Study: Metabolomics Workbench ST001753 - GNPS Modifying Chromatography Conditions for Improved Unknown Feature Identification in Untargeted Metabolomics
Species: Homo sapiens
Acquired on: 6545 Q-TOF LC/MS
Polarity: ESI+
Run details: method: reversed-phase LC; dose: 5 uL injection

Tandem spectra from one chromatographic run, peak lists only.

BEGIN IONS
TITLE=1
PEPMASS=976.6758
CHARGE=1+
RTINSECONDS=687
310.0038 183
449.1971 149
496.3330 290
497.3442 305
518.3219 586
537.3575 202
544.3322 999
546.3448 141
637.3093 231
781.3342 229
851.9478 295
944.5270 149
945.5453 160
958.6205 150
END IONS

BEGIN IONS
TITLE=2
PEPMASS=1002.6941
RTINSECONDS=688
104.1068 348
518.3228 466
519.3143 57
520.3373 64
522.3527 262
522.5566 82
523.3546 179
524.3544 61
544.2334 56
544.3326 999
545.3375 261
546.3390 95
755.8843 62
867.4728 64
END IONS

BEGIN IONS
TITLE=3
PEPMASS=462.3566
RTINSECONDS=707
107.0810 999
147.0247 859
183.1004 837
211.1294 249
239.1600 763
247.1557 853
259.2233 426
271.0110 790
289.2113 260
290.1796 330
353.3126 463
416.3710 210
444.2893 605
446.1156 562
END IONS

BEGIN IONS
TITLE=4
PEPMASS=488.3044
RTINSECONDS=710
90.9771 848
146.9815 211
176.9926 165
191.1042 566
209.1151 754
266.1772 130
293.2053 256
301.2114 160
302.2008 145
321.2393 371
335.2183 158
445.2650 999
446.2699 153
453.4077 165
END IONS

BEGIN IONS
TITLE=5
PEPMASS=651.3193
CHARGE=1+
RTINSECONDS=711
90.9769 328
184.0723 999
185.0755 209
279.2334 123
280.0085 116
353.0342 113
499.3831 81
515.0648 86
560.2203 91
563.2682 100
598.4466 97
619.2934 844
620.2921 158
633.4675 106
END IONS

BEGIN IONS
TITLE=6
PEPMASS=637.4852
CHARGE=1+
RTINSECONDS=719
46.0648 999
131.0662 134
137.1311 128
227.0456 219
359.2132 394
360.2169 121
389.3312 189
525.1663 119
539.4312 128
574.4486 143
575.4526 135
581.2374 491
587.7947 133
605.2653 148
END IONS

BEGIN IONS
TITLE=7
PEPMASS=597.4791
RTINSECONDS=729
57.0732 178
97.1054 175
111.1209 265
125.1353 160
137.0620 184
138.0662 145
163.1528 159
263.2364 272
281.2486 155
403.3617 274
404.3644 695
437.3976 195
561.4861 999
579.5002 426
END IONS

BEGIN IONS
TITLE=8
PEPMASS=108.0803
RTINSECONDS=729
41.0416 258
45.0341 111
52.0320 31
53.0406 272
65.0418 411
65.0655 25
67.0575 999
79.0558 30
80.0542 147
91.0466 92
92.0534 108
93.0602 270
106.0674 197
END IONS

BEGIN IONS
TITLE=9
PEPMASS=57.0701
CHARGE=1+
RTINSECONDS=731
42.0334 999
END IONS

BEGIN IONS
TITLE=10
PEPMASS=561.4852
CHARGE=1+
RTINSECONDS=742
67.0533 70
85.1033 42
113.0932 54
179.1790 53
249.2220 46
293.2479 53
305.2386 32
351.1419 48
431.3847 61
484.9358 58
505.2748 43
515.4880 38
525.4722 34
561.4860 999
END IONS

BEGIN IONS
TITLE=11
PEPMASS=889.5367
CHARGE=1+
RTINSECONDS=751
86.0933 26
600.2271 23
762.4758 120
763.4832 47
821.5485 999
822.5612 694
889.5407 175
END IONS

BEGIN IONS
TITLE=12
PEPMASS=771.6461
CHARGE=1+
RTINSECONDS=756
117.0686 26
184.0722 125
297.2161 20
313.2706 19
512.4373 24
543.4256 25
631.5078 32
695.5123 38
696.5114 23
716.8186 32
722.4683 25
738.3658 28
754.5463 25
771.6464 999
END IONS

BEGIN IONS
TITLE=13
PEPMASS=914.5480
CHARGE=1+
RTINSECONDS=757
313.2683 23
438.1663 22
642.5096 24
663.5012 21
711.0326 23
787.4841 83
788.4976 23
846.5589 999
846.9733 51
847.4703 43
847.5626 113
880.5454 21
882.9022 26
914.5483 172
END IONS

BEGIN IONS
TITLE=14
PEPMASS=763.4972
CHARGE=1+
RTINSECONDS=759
86.0950 83
95.0851 54
184.0146 39
184.0734 53
215.1729 41
383.2499 69
636.4288 194
639.4880 48
695.2696 43
695.5074 999
696.5131 192
705.4808 43
753.9844 78
763.5043 134
END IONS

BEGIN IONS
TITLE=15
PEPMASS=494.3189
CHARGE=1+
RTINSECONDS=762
46.0668 297
74.0944 167
184.0714 240
280.9854 201
309.1000 390
359.1428 204
363.7957 731
365.1635 999
366.1621 293
421.2238 494
429.8328 198
430.8351 413
476.8038 339
494.3214 509
END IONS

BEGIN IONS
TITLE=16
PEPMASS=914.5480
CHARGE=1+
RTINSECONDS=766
46.0654 122
57.0697 29
285.2169 27
597.4698 28
711.4133 26
787.4843 64
788.4800 25
813.7642 42
846.5592 999
847.4414 30
847.5645 194
851.7151 42
883.2604 27
914.5477 184
END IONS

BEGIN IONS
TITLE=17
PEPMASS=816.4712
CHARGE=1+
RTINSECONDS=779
207.1623 56
519.4277 57
543.4340 65
560.2578 47
575.4992 63
681.1158 72
688.9078 80
724.4583 57
756.5453 242
757.4345 45
765.5129 96
770.4657 999
771.4631 479
816.4719 52
END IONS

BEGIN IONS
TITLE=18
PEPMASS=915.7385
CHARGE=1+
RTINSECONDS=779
86.0937 27
104.1069 23
169.1924 21
202.1647 21
469.3649 212
470.3660 28
601.5189 28
789.5001 31
847.5597 24
848.5738 999
END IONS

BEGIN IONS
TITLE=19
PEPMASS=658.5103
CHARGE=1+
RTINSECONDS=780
105.0717 124
133.0877 100
237.0732 56
239.0679 43
262.9213 94
275.0945 55
380.2635 122
536.7703 89
591.3884 70
591.7227 56
612.7195 51
626.4044 58
641.4931 61
658.5043 999
END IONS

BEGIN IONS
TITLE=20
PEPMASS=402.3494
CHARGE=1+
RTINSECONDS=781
136.0474 178
138.0663 227
150.0666 364
165.0874 129
177.0893 588
182.8644 183
271.8615 339
276.1176 207
278.8149 141
280.7994 204
284.2702 167
299.7905 296
301.2028 240
402.3505 999
END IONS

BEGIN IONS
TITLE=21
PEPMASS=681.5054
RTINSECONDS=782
46.0473 127
46.0663 88
158.9656 91
184.0763 187
185.0777 365
186.0775 296
187.0798 69
264.2714 91
421.7671 70
562.4025 115
577.5087 65
614.4547 234
664.4124 62
681.5053 999
END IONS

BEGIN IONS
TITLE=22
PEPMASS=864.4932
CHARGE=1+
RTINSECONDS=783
346.9790 23
437.1324 20
582.2446 41
705.8433 22
723.5436 39
724.5480 38
759.4688 34
796.5456 415
797.5417 38
804.5464 40
814.4214 27
818.4604 999
819.4631 217
END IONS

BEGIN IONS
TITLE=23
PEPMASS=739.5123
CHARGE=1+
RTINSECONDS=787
86.0940 187
162.9564 133
184.0706 255
222.0224 160
449.7257 121
470.7754 130
494.4096 146
510.4630 122
578.5170 127
597.4815 179
598.4869 134
680.4374 284
723.5305 128
739.5144 999
END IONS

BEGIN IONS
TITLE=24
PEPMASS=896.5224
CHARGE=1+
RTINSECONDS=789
325.0009 270
326.0084 214
388.1830 203
559.3203 156
643.4115 269
672.4207 373
683.4505 158
688.4204 148
711.4001 187
751.4421 197
769.4706 242
828.5349 999
864.3918 150
896.5209 647
END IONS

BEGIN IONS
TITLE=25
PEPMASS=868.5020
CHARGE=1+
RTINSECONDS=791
64.9767 135
225.1021 117
514.2497 134
633.6591 96
711.5399 171
788.4609 94
800.5178 999
801.5182 414
806.4643 94
822.4892 539
823.4896 229
829.8511 95
845.9861 116
850.4656 159
END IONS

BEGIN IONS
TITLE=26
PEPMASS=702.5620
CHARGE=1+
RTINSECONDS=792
184.0723 999
185.0767 187
702.5586 252
END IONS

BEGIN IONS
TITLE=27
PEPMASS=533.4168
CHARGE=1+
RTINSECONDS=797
64.9776 79
85.0999 87
103.1304 481
115.0189 103
117.1433 156
184.0754 217
262.2502 171
339.2845 129
369.1100 217
373.1190 296
383.1994 70
406.2775 89
483.1223 130
533.4188 999
END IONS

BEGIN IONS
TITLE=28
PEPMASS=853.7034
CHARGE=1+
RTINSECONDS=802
86.0959 163
146.9815 215
184.0713 239
669.4781 111
670.4881 434
708.4518 76
778.5362 197
779.5429 57
793.4800 74
794.4788 999
794.5557 58
795.4841 83
835.5973 94
836.6121 132
END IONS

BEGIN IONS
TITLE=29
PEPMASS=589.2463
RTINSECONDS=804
235.0017 118
278.9937 525
293.9612 217
304.1133 117
305.0296 198
307.0292 999
353.0358 353
375.0819 122
402.1129 168
487.2087 284
489.2203 199
533.2155 316
534.2188 150
589.2469 851
END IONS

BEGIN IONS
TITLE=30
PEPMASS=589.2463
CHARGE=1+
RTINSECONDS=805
165.0693 367
278.9975 166
307.0204 743
353.0341 453
441.0707 288
471.2164 384
487.2110 999
487.3167 24
516.2078 353
530.1774 191
589.2510 272
END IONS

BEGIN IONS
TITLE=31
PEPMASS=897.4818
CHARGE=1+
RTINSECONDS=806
104.1106 720
324.9980 999
325.1437 144
325.9973 220
417.2276 269
725.5428 414
769.5040 253
770.4644 203
817.9357 360
826.4792 348
829.5458 820
833.3331 534
838.4943 135
865.5031 347
END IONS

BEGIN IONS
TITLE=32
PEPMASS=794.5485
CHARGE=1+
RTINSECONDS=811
86.0962 44
184.0726 999
185.0735 36
391.1637 34
502.2603 26
621.4655 27
726.5639 303
727.5605 29
745.4740 42
746.4714 66
747.4774 35
782.5690 132
783.5734 214
784.5745 64
END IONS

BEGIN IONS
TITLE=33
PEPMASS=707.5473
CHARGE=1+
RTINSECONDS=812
184.0730 999
185.0768 173
707.5410 670
END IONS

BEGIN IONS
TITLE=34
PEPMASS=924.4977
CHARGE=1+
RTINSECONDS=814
58.0641 45
325.0009 999
326.0019 576
502.3278 63
503.3311 47
615.2649 47
671.4500 58
672.4482 46
804.5467 89
805.5490 70
856.5739 125
857.5512 48
878.4855 52
924.4981 685
END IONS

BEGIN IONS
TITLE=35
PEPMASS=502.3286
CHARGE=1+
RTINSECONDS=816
85.1033 71
95.0861 78
188.0702 86
198.0602 51
296.7994 152
320.1629 58
394.1321 11
406.9386 127
427.8357 135
427.8859 13
443.1502 109
443.1937 16
443.2396 86
502.3326 999
END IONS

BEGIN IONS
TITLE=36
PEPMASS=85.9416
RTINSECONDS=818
44.0138 402
56.0493 994
57.9338 999
69.0688 514
71.0728 395
END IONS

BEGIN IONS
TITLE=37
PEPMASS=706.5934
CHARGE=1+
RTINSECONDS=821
184.0728 999
185.0763 155
706.5928 290
END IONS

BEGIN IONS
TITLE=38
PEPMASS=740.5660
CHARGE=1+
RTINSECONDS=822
133.0834 40
184.0721 721
441.2342 39
557.5126 70
563.2820 59
599.5023 67
600.0610 26
681.5103 158
709.6022 20
740.5602 999
END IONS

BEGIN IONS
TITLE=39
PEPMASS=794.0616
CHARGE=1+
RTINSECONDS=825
86.0947 93
104.1093 44
184.0731 999
185.0757 74
526.3259 51
621.4857 82
745.4758 115
746.4675 90
780.5486 86
781.5546 135
782.5653 992
783.5710 363
784.5692 90
794.0562 83
END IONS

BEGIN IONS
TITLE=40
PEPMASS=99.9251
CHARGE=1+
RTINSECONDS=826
57.0318 41
69.0318 378
72.9369 999
80.9718 153
END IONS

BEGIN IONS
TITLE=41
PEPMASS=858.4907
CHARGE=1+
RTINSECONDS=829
86.0942 160
184.0716 502
266.9982 130
283.9926 91
478.3400 122
502.3304 196
576.2574 157
578.2412 70
602.2452 101
767.6205 143
812.5032 118
813.4886 190
840.4839 70
858.4926 999
END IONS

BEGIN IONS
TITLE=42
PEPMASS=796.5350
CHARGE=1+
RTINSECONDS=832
60.0801 63
184.0728 456
443.2492 58
503.3287 41
737.4474 92
738.4449 51
753.4739 50
759.5820 48
760.5684 55
762.5416 61
778.5530 82
780.5551 42
782.5513 75
796.5246 999
END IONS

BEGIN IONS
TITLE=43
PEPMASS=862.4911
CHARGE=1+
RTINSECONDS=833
86.0949 70
287.9882 103
478.3226 84
502.3293 121
504.3350 139
560.2466 73
570.4510 105
575.5049 77
619.5554 59
794.4996 61
816.4841 118
827.6995 57
831.5752 59
862.4910 999
END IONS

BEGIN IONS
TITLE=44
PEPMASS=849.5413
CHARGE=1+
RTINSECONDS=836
146.9776 34
589.5044 23
598.4823 34
713.9273 29
722.4830 99
780.5421 38
781.5516 999
782.5500 121
806.5634 62
807.5477 32
825.9764 22
849.5410 372
END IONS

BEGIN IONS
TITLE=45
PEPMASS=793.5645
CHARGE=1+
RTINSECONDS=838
86.0958 91
146.9817 69
184.0723 254
597.4883 32
652.5311 24
721.4731 90
722.4801 26
747.4939 110
780.5494 999
781.5515 347
782.5635 51
END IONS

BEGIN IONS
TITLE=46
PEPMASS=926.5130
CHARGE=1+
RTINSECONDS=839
175.1489 42
278.9910 29
289.9862 46
324.9997 999
326.0027 677
503.3318 94
738.8923 27
781.5349 23
790.5684 25
806.5543 113
807.5606 45
839.6395 26
897.7255 57
926.5142 759
END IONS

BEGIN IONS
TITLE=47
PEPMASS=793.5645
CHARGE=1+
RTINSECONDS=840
146.9806 46
184.0722 310
597.4851 64
623.5016 47
651.5316 100
652.5377 999
653.5380 105
721.4744 186
722.4813 40
747.4868 92
780.5510 897
781.5554 437
782.0877 36
782.5665 38
END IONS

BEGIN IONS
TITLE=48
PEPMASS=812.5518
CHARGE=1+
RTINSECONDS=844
91.0525 93
184.0711 200
185.0686 124
478.3278 599
479.3318 138
503.3342 143
520.2440 100
528.3434 518
529.3487 314
601.5150 227
794.5569 195
806.5680 999
807.5687 389
812.5402 910
END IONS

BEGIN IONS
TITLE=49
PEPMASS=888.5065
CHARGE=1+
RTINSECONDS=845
239.2343 87
252.1989 45
479.3299 59
509.2883 76
528.3489 63
703.2710 48
753.5769 179
806.5538 139
807.5589 118
819.5594 96
820.5690 238
821.5762 59
853.7276 49
888.5063 999
END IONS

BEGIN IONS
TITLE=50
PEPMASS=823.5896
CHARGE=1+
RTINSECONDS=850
184.0727 465
504.3430 47
697.4771 55
753.5914 23
755.4946 27
755.5969 173
756.5492 999
786.5410 38
790.5723 52
797.5663 27
813.5247 25
814.5699 274
815.5717 32
823.6002 328
END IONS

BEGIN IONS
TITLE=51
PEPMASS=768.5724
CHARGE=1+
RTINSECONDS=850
184.0727 999
185.0752 23
627.5318 120
END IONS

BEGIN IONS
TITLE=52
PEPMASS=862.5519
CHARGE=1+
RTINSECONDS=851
55.0543 29
57.0704 30
146.9809 22
184.0712 62
502.3340 27
549.4866 28
703.4267 33
735.4946 83
756.5449 37
764.5637 23
794.5668 999
795.5715 230
862.5525 276
END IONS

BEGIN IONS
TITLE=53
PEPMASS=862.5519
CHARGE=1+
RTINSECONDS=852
146.9821 24
184.0741 59
594.2659 20
611.4957 44
690.9057 22
735.4897 48
791.5713 23
794.5651 999
795.5681 224
816.5598 22
862.5523 226
END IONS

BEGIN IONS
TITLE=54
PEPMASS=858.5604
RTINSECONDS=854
590.2877 20
731.4989 83
782.5600 30
790.5720 999
791.5746 146
858.5627 131
END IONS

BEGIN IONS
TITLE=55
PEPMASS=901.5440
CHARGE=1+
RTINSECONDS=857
325.0016 999
325.9953 29
504.3408 94
591.2548 33
592.2535 20
833.5825 55
END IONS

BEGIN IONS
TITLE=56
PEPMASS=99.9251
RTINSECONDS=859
51.9398 718
71.9278 672
72.9355 999
80.9695 458
END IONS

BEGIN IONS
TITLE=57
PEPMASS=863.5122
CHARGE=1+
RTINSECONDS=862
184.0710 185
244.0039 118
286.0003 192
287.0003 73
364.2979 77
479.2533 88
504.3483 191
550.3356 90
552.2637 115
782.5688 87
795.5584 132
818.4769 119
841.5226 79
863.5161 999
END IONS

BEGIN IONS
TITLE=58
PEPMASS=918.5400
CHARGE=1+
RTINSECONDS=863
122.0565 40
634.2794 32
766.5585 32
782.5625 999
783.5692 216
834.5021 33
850.5464 218
850.6988 34
851.5505 49
856.5847 44
857.5738 52
884.7092 49
892.5153 48
918.5491 211
END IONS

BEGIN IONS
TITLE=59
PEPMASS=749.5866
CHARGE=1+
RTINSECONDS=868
164.0068 41
184.0723 999
185.0737 57
185.1284 21
186.0762 34
497.3497 22
707.5111 28
749.5854 675
END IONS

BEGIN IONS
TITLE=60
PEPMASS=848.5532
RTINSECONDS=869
184.0745 211
524.7868 110
584.7577 73
591.2683 108
786.6129 91
789.4721 116
789.4954 105
796.5243 49
802.5173 56
808.5720 67
810.0372 53
830.0881 88
832.5902 111
848.5513 999
END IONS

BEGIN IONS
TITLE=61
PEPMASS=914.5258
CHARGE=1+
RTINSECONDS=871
193.0334 142
242.0087 287
287.9945 254
403.3727 376
526.3261 261
616.2589 137
619.2933 169
620.2952 330
808.5913 371
832.5804 338
833.5856 164
868.5052 163
885.5690 179
914.5289 999
END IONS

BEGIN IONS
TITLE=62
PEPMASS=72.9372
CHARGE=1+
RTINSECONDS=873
41.0377 70
43.0171 95
43.0261 30
44.9983 329
45.0195 30
55.9339 178
56.0502 214
57.0553 49
70.0651 185
72.9362 999
END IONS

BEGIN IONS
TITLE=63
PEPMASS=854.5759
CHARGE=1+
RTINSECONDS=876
109.0972 29
375.1751 22
502.3197 319
502.3705 22
518.2562 39
552.3329 21
603.5176 79
609.2916 278
619.2896 158
773.5187 49
788.3301 158
808.5778 280
812.5829 142
854.5636 999
END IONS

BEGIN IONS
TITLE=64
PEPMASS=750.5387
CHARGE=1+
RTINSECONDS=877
88.1117 107
145.9949 38
164.0045 32
184.0732 90
186.0790 20
307.3031 15
587.5188 25
610.0770 17
626.5198 14
627.5285 29
668.9213 18
707.4921 73
709.7499 13
750.5382 999
END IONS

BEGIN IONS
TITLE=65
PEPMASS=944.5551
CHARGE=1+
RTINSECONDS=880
749.5089 70
750.4952 21
808.5789 999
809.5830 232
832.6240 30
876.5734 235
877.5663 126
END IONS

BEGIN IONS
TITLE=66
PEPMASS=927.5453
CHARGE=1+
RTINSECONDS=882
281.0103 23
325.0001 999
325.9994 56
502.3271 47
506.3552 38
675.4861 20
800.5204 55
808.5801 28
859.6000 445
860.6007 35
END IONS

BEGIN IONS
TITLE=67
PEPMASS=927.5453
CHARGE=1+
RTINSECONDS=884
86.0954 28
233.9971 34
278.9945 35
281.0075 76
325.0000 999
326.0034 158
502.3298 71
607.2795 24
619.2970 57
638.3852 24
800.5301 38
858.5936 38
859.5980 522
860.5952 74
END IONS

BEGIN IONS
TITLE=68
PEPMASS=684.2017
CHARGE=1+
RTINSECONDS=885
147.0656 93
213.1609 80
221.0837 263
281.0518 171
337.2733 450
341.0121 167
355.0709 999
365.2994 91
415.0325 144
429.0880 594
444.8503 68
467.4111 168
523.4616 165
684.2057 255
END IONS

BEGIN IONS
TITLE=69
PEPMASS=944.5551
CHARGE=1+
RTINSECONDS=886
146.9782 72
147.1152 32
210.0600 36
650.2920 26
749.5069 115
790.5253 29
796.5852 54
808.5797 999
809.5790 217
834.5929 32
876.5642 189
877.5726 27
877.6121 28
899.5076 39
END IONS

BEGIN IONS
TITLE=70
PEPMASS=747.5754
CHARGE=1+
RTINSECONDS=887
60.0811 27
184.0730 999
185.0743 171
576.7839 20
583.5112 24
605.5469 36
606.5521 414
607.5518 23
716.2419 25
END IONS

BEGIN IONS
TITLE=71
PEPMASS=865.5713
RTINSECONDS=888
46.0659 89
184.0720 41
504.1053 45
705.9228 49
706.4406 36
738.5173 43
793.5831 33
797.5865 999
808.5822 137
820.5921 33
833.2578 33
834.5759 32
843.5693 36
865.5726 330
END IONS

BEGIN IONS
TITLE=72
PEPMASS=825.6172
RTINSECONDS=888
184.0724 526
185.0763 99
241.1069 44
311.2386 54
628.5972 64
757.5101 45
765.4855 46
775.5193 60
808.5877 98
808.6556 67
816.5888 416
817.5894 168
818.5952 290
825.6179 999
END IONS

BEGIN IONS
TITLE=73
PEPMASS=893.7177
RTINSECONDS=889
97.0992 38
201.1660 39
319.2205 40
645.4616 32
662.4626 32
776.0880 31
780.5345 35
808.5597 45
816.5858 52
818.5944 58
834.5932 100
835.5943 62
858.6583 29
893.7169 999
END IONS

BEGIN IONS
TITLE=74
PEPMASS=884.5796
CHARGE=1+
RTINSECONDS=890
86.0957 105
146.9800 55
308.8836 39
587.4623 70
591.2601 47
611.5348 48
757.5100 75
776.5320 43
814.9926 39
816.5869 999
817.5911 180
834.5876 53
835.5927 57
884.5861 234
END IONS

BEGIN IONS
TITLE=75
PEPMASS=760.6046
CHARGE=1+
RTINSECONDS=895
184.0728 999
185.0752 116
END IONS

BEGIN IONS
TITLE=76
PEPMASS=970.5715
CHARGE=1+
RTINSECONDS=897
100.1136 21
383.2534 24
651.5286 23
775.5287 47
783.5623 20
809.5812 26
832.7512 21
834.4893 28
834.5959 999
835.5994 232
836.5818 33
902.5837 299
903.5894 88
970.5594 91
END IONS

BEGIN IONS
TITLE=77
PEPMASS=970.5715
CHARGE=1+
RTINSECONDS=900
86.0960 118
201.9800 130
459.1107 35
775.5247 77
782.6217 122
793.5792 43
834.5930 999
835.5925 165
836.8470 42
902.5868 158
903.5759 95
913.3500 53
961.7479 53
970.5835 86
END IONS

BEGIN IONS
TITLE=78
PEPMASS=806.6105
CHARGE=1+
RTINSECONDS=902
86.0968 315
146.9794 158
184.0737 999
606.3538 119
623.4940 145
624.4988 124
665.5964 119
722.5389 113
747.5065 384
748.5629 415
780.5583 143
781.6234 224
792.5865 168
794.6039 122
END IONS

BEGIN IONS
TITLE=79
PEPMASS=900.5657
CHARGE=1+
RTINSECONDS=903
146.9783 33
184.0763 36
326.0013 37
585.4569 39
591.2685 40
725.5545 37
773.4993 48
782.6182 36
832.5753 310
833.5889 191
854.5584 999
855.5583 152
863.9709 33
877.5417 37
END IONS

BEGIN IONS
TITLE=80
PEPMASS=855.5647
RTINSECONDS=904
104.1062 39
260.2074 39
384.1679 38
567.3108 55
599.3546 42
645.3673 55
755.6846 37
781.6089 209
782.6146 56
784.5703 90
787.5910 116
809.5524 77
834.5782 36
855.5587 999
END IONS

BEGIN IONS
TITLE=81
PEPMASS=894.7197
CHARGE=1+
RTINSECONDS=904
184.0706 92
301.2038 28
640.3824 40
684.2922 29
684.3470 26
782.6302 28
809.5912 27
819.5973 50
820.5995 35
835.5503 83
835.6052 45
875.9242 26
876.5688 27
894.7208 999
END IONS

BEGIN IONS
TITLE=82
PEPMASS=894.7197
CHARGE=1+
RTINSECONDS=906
57.0682 20
410.3361 23
640.4963 18
781.5909 22
818.6037 56
819.5999 29
820.6115 30
832.5789 18
835.5628 38
848.5074 16
849.6047 20
862.5023 16
862.5468 19
894.7200 999
END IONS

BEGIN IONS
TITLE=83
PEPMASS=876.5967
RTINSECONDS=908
86.0964 29
749.5654 66
807.6411 60
808.5203 21
808.6343 999
809.6292 134
END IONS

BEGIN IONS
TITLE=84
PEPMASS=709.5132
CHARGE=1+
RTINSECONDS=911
46.0653 105
90.9767 113
121.1020 50
226.9551 33
341.2039 79
457.9680 20
471.8611 38
537.1877 21
641.5114 999
642.5111 215
664.4583 32
683.4836 22
END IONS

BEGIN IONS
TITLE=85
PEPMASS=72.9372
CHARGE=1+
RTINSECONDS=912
44.0506 407
55.0191 340
55.9352 999
55.9631 30
72.9380 768
END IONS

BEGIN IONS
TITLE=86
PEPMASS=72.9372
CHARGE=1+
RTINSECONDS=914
42.0343 190
44.9989 13
45.0148 79
45.0338 48
45.0405 15
55.9345 568
56.1946 30
57.3305 36
72.9371 999
END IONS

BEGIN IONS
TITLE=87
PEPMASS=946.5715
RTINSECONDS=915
751.5286 47
790.6155 21
807.6251 62
808.4307 27
809.6296 49
810.5953 999
811.5986 152
826.6806 29
878.5816 195
879.5905 83
929.5383 21
930.0593 21
946.5752 141
END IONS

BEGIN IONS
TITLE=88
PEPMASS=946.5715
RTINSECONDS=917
415.2000 25
599.4855 29
751.5110 48
808.6348 56
810.5982 999
811.6022 100
835.6326 22
844.6332 25
866.5761 21
871.4632 21
878.5801 255
879.5884 49
900.5546 47
946.5690 103
END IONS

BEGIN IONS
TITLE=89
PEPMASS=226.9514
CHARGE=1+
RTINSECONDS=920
67.0536 75
67.9346 116
90.9769 999
91.0193 27
118.8733 40
164.0515 59
167.0157 132
END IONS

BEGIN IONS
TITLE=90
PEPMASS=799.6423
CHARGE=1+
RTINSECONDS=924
60.0824 42
71.0736 23
86.0954 33
146.9806 24
184.0726 999
185.0774 154
279.2842 27
799.6398 625
END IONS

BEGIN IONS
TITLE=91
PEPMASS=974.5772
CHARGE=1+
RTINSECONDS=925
267.0628 36
325.0007 66
641.5023 48
655.3177 36
749.4877 30
784.6484 35
834.6556 35
835.6389 39
907.6232 43
928.5707 999
928.6741 33
929.5739 286
930.0326 30
974.5745 415
END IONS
